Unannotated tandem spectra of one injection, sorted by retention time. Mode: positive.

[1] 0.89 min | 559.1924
144.0798   2
146.0598   10
159.0909   3
188.0701   100
189.0732   13
205.0966   27
206.1000   4

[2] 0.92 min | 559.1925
144.0805   3
146.0594   10
159.0926   4
188.0699   100
189.0732   15
205.0969   25
206.1007   4

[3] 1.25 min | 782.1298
144.0805   100
145.0830   12
161.1076   20
162.1111   2
317.0654   7
622.0299   20
623.0311   4

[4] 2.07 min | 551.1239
135.0443   6
145.0289   6
163.0387   100
164.0417   11
231.0172   4
237.0067   3
249.0293   4
255.0135   3
273.0274   8
323.0419   3
369.0520   3
387.0592   5
393.0497   6
405.0715   5
411.0612   15
412.0637   3
423.0821   2
429.0703   17
430.0747   5
447.0826   2

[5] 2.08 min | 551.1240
135.0446   5
145.0274   8
163.0388   100
164.0420   9
187.0271   2
213.0078   2
231.0172   4
249.0279   4
255.0177   4
273.0259   5
341.0526   3
374.0767   2
393.0489   6
405.0689   4
411.0591   14
412.0658   2
423.0829   2
429.0694   12
430.0780   2
447.0764   3

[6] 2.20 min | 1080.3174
163.0387   100
164.0409   10
355.1020   30
356.1067   7
374.0788   2
377.0852   66
378.0870   6
747.1420   2

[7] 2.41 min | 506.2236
85.0327   7
103.0566   4
129.0532   11
131.0492   100
132.0524   12
160.0758   6
163.0374   9
163.0744   39
164.0723   5
164.0941   3
167.0300   3
343.0461   6

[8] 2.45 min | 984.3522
142.0855   18
147.0438   5
156.0784   5
160.0967   100
161.1008   9
177.0544   87
178.0583   19
317.0689   8
321.0938   8
322.1502   24
323.1521   9
339.1060   20
340.1115   8
457.1086   5
501.1603   6
532.1099   11
549.1046   5
694.1583   6
984.3568   23

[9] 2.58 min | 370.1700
129.1013   5
135.0433   11
141.0166   7
145.0266   12
159.1009   12
163.0386   100
164.0398   8
166.0868   5

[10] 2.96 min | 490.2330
86.0976   3
111.0427   3
120.0819   3
123.0438   9
124.0468   2
129.0990   3
130.0472   3
147.0447   52
148.0469   5
165.0546   11
177.0545   3
221.1269   3
222.1120   100
223.1161   13
250.1455   16
251.1458   2
267.1673   2
293.1001   18
293.1864   5
294.1059   4
317.0675   2
324.2268   5
470.2556   4
471.2514   4
488.2749   79

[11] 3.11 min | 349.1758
110.0725   5
112.1128   3
123.0426   24
124.0496   3
129.1012   4
129.1389   3
136.0748   3
137.0573   3
139.0383   2
157.0501   11
165.0550   8
167.0336   100
168.0392   9
222.1119   58
223.1159   9
293.1840   20
294.1883   2

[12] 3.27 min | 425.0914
83.0494   2
98.9760   3
119.0502   9
124.9929   2
128.9836   3
137.0960   2
143.0000   7
147.0435   100
148.0467   9
158.9982   2
161.0114   3
161.0951   3
165.0899   3
177.0100   2
185.0100   3
186.0136   2
189.0915   2
195.0292   3
201.0079   8
203.0216   5
207.0252   3
219.0174   7
232.9736   3
237.0283   6
245.0320   2
250.9873   13
268.9985   13
287.0074   21
288.0164   3
311.0091   5
329.0108   2
344.0644   17
377.0191   2
395.0312   7
396.0296   2
413.0336   7

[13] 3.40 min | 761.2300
111.0466   2
119.0495   2
129.1023   4
147.0434   100
148.0470   9
169.0504   3
187.0760   2
205.0485   2
213.0879   2
223.0568   3
231.1017   2
249.0391   78
250.0418   12
275.0915   4
293.1017   60
294.1057   9
307.0794   5
317.0615   2
411.0932   21
412.0956   5
469.1331   8
622.0347   2

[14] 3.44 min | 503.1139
85.0293   4
120.0803   6
129.1040   5
147.0430   28
157.0473   3
166.9988   5
167.0335   100
168.0373   9
182.9940   3
185.0141   7
189.0065   5
201.0081   6
203.0209   4
219.0174   14
221.0287   3
222.9935   6
237.0265   9
241.0034   10
255.0424   3
257.0338   4
259.0131   10
277.0380   5
295.0496   4
299.0446   3
321.0670   4
331.0586   3
349.0630   4
367.0394   7
367.0659   8
385.0453   12
389.0183   3
401.0545   4
403.0520   11
407.0283   5
429.0506   4
493.1009   4

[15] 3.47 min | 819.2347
111.0444   4
147.0439   100
148.0463   8
169.0497   2
213.0901   3
249.0390   86
250.0423   9
251.0411   2
257.0812   2
275.0906   5
293.1019   57
294.1051   10
411.0929   27
412.0954   4

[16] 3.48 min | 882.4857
147.0448   3
249.0378   1
293.1024   2
317.0691   1
638.3064   1
880.4687   1
882.4849   100

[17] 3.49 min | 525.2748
70.0686   9
102.0564   8
109.0678   8
110.0714   7
119.0484   31
136.0754   96
137.0611   17
147.0433   85
148.0485   14
151.0752   40
152.0814   12
155.0836   9
161.0584   19
173.0919   40
174.0956   7
179.0692   15
183.1492   13
197.1039   10
201.0878   14
217.0898   17
218.0869   8
249.0388   14
295.1758   12
309.1116   100
310.1158   24
311.1339   8
317.0641   46
318.0712   10
331.0849   8
341.1385   13
343.7015   32
344.2057   8
383.0762   19
429.0825   16
442.2800   11
492.2915   10

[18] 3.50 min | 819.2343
111.0435   2
147.0440   100
148.0475   8
165.0543   3
169.0499   3
213.0918   3
249.0385   74
250.0416   8
275.0913   5
293.1016   57
294.1049   11
411.0916   26
412.0949   5

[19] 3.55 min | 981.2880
111.0454   3
147.0433   75
148.0470   7
169.0476   3
173.0568   2
213.0910   3
215.0688   2
223.0610   3
231.1021   4
249.0387   78
250.0419   15
257.0802   4
275.0903   11
293.1016   100
294.1046   18
295.1081   2
365.0888   5
411.0922   63
412.0949   11
413.0991   2
455.1602   3
527.1398   8
703.1913   4

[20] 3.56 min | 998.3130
111.0438   4
145.0470   3
147.0441   62
148.0444   6
169.0501   4
213.0919   4
231.1011   5
249.0396   20
250.0404   3
257.0797   4
275.0905   13
293.1016   100
294.1055   18
295.1042   3
315.0487   5
317.0653   38
318.0672   9
323.1135   4
325.1110   4
333.0597   10
411.0926   20
412.0982   4
417.0836   6
455.1634   4
459.0879   3
473.1059   10
479.1189   10
527.1360   5
771.2146   7
772.2112   3
809.1434   3
841.2188   11
933.2635   6
934.2729   2
995.0128   6
995.5135   3

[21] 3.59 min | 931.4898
120.0815   2
147.0445   3
212.1010   2
217.1338   3
219.1323   2
281.1255   2
293.1060   3
299.1334   4
317.0652   100
318.0688   15
319.0704   2
398.2030   3
479.1184   19
480.1243   2
562.2498   2
616.3284   10
617.3295   2
771.2122   15
772.2173   6
821.9249   4
822.4246   3
865.4476   2
931.4896   31

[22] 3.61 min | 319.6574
123.0436   100
165.0532   12
222.1119   45
236.1283   6
293.1814   5

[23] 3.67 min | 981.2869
145.0520   4
147.0433   57
147.0775   4
148.0485   4
155.0700   4
163.0595   3
165.0567   4
167.0321   3
181.0488   28
182.0484   4
186.0599   4
199.0590   25
213.0878   4
231.1031   7
249.0407   5
275.0673   4
275.0907   7
293.1020   100
294.1044   15
295.1101   6
317.0700   6
331.0815   10
332.0819   3
411.0930   7

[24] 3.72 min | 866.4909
110.0710   1
145.0487   1
147.0447   1
377.1569   1
563.2154   1
863.4555   1
863.7406   1
863.9417   1
864.4696   2
866.4899   100

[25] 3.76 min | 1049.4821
85.0274   7
111.0429   7
125.0953   7
129.0548   25
145.0493   5
147.0447   14
147.0638   30
239.0918   9
257.1033   6
273.0961   6
275.1083   8
283.2431   7
293.1042   19
301.2531   4
309.1161   8
381.3164   22
382.3188   7
394.2796   6
399.3259   24
400.3288   10
411.2908   19
412.2952   8
415.3214   12
416.3257   4
417.3350   19
429.3000   73
430.3041   37
431.3053   11
432.1011   5
591.3572   17
737.4164   7
738.4145   10
883.4636   14
884.4706   27
885.4781   17
1049.4824   100

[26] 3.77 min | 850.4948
850.4951   100

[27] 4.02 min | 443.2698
85.0290   5
129.0545   4
398.3418   100
399.3452   32
400.3495   4

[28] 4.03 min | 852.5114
850.4952   5
852.5125   100

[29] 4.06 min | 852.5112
852.5123   100
852.9014   3
853.0034   2

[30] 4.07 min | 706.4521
706.4526   100

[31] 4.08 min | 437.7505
71.0510   4
85.0294   6
98.0961   5
129.0547   10
147.0658   4
398.3412   100
399.3437   28
400.3508   2
437.7505   16

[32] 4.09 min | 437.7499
71.0505   4
85.0295   9
111.0458   2
129.0539   7
147.0640   2
398.3412   100
399.3436   32
400.3472   4
437.7483   8

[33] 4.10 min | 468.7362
111.0464   6
124.9899   6
129.0529   6
152.9843   10
185.0070   7
201.0046   7
203.0188   15
219.0171   17
227.0236   6
237.0250   15
308.6791   15
309.1798   8
317.6844   21
318.1868   9
322.6748   7
342.6924   9
343.6978   7
380.3313   9
398.3423   100
399.3488   27
400.3448   6
466.2869   5

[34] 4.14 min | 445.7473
71.0498   2
83.0486   2
85.0290   15
98.0976   5
110.0708   3
127.0378   3
129.0540   7
133.0623   6
136.0610   2
145.0526   3
147.0621   3
232.1779   3
398.3423   100
399.3443   34
400.3509   4
445.7483   24

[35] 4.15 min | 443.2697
111.0480   5
129.0546   8
133.0615   7
147.0687   5
398.3409   100
399.3480   25
400.3466   5

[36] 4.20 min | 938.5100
189.0753   1
380.3307   1
894.5202   5
895.5252   3
896.5252   1
938.5102   100

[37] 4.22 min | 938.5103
189.0744   1
380.3308   1
398.3428   1
894.5217   7
895.5261   3
896.5287   1
938.5107   100

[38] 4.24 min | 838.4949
838.4952   100

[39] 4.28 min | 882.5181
147.0419   1
147.0628   1
293.0965   1
880.4184   1
880.5076   12
882.5217   100

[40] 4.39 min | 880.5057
147.0454   1
166.0838   1
195.0977   1
409.2672   1
880.5061   100

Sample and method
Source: Solanum tuberosum
MS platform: maXis
Preparation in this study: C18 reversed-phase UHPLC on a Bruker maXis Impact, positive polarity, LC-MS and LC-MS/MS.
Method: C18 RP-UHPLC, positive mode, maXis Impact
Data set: Food potato 2018
